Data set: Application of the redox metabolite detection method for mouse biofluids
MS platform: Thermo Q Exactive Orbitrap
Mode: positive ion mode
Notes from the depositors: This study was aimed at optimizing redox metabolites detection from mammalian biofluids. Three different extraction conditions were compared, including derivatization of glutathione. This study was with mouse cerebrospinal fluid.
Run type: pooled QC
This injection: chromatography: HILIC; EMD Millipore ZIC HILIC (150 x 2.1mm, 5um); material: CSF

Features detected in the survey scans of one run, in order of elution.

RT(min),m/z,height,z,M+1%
5.15,792.706,2.3e4,-,-
5.15,114.055,2.3e4,-,-
5.15,825.771,2.2e4,-,-
5.15,249.206,2.2e4,-,-
5.17,148.025,5.2e4,-,-
5.17,879.818,4.3e4,-,-
5.17,352.123,3.6e4,-,-
5.17,185.056,3.2e4,-,-
5.17,143.040,2.3e4,-,-
5.17,300.201,2.3e4,-,-
5.17,185.117,2.1e4,-,-
5.20,231.097,9.7e4,-,-
5.20,138.091,2.6e4,-,-
5.22,273.119,7.6e4,-,-
5.22,281.185,3.3e4,-,-
5.22,293.195,2.5e4,-,-
5.22,336.105,2.3e4,-,-
5.22,288.253,2.3e4,-,-
5.22,115.075,2.2e4,-,-
5.25,654.565,3.2e4,-,-
5.25,228.097,3.0e4,-,-
5.25,444.404,2.0e4,-,-
5.25,183.138,2.0e4,-,-
5.27,182.104,1.1e5,-,-
5.27,573.491,9.9e4,1,21
5.27,232.081,3.5e4,-,-
5.27,250.092,2.3e4,-,-
5.27,131.085,2.1e4,-,-
5.27,251.070,1.9e4,-,-
5.30,247.092,5.7e4,-,-
5.30,304.205,3.2e4,-,-
5.30,796.539,2.1e4,-,-
5.30,338.341,2.0e4,-,-
5.32,159.028,6.0e4,-,-
5.32,158.190,2.9e4,-,-
5.32,154.086,2.1e4,-,-
5.35,858.895,6.5e4,-,-
5.35,766.688,1.9e4,-,-
5.37,308.097,5.9e4,-,-
5.37,155.081,4.2e4,-,-
5.37,278.247,3.0e4,-,-
5.37,127.087,2.3e4,-,-
5.37,312.228,2.0e4,-,-
5.40,372.065,6.3e4,-,-
5.40,280.162,2.4e4,-,-
5.40,170.117,2.2e4,-,-
5.40,194.154,2.0e4,-,-
5.40,682.596,1.7e4,-,-
5.42,431.384,6.5e4,-,-
5.42,376.305,2.1e4,-,-
5.45,193.122,2.8e4,-,-
5.45,527.434,2.7e4,-,-
5.45,226.097,2.4e4,-,-
5.45,203.143,2.3e4,-,-
5.45,168.138,2.1e4,-,-
5.45,193.159,2.0e4,-,-
5.47,188.128,5.0e4,-,-
5.47,442.938,3.2e4,-,-
5.47,181.040,3.0e4,-,-
5.47,165.062,2.7e4,-,-
5.47,157.122,2.7e4,-,-
5.47,658.508,1.8e4,-,-
5.50,143.154,7.1e4,-,-
5.50,125.107,2.4e4,-,-
5.50,521.381,2.1e4,-,-
5.50,710.627,1.9e4,-,-
5.52,616.477,3.6e4,-,-
5.52,444.308,3.5e4,-,-
5.52,118.068,2.7e4,-,-
5.52,278.268,2.7e4,-,-
5.52,120.102,2.7e4,-,-
5.52,142.086,2.3e4,-,-
5.52,200.201,2.2e4,-,-
5.55,374.062,5.3e4,-,-
5.55,121.072,3.1e4,-,-
5.55,425.287,3.1e4,-,-
5.55,140.013,2.5e4,-,-
5.55,236.113,2.4e4,-,-
5.55,115.075,2.2e4,-,-
5.55,236.059,2.2e4,-,-
5.55,180.110,2.1e4,-,-
5.57,247.226,2.9e4,-,-
5.57,760.217,2.2e4,-,-
5.57,420.957,1.9e4,-,-
5.60,358.201,3.7e4,-,-
5.60,262.165,3.2e4,-,-
5.60,461.272,2.4e4,-,-
5.60,127.112,2.3e4,-,-
5.60,186.160,2.2e4,-,-
5.62,86.096,9.4e4,-,-
5.62,138.116,6.8e4,-,-
5.62,117.139,3.8e4,-,-
5.62,159.076,3.5e4,-,-
5.62,126.066,2.3e4,-,-
5.62,120.044,2.0e4,-,-
5.65,171.076,3.0e4,-,-
5.65,346.310,2.6e4,-,-
5.65,192.087,2.5e4,-,-
5.65,859.897,2.3e4,-,-
5.65,405.299,2.2e4,-,-
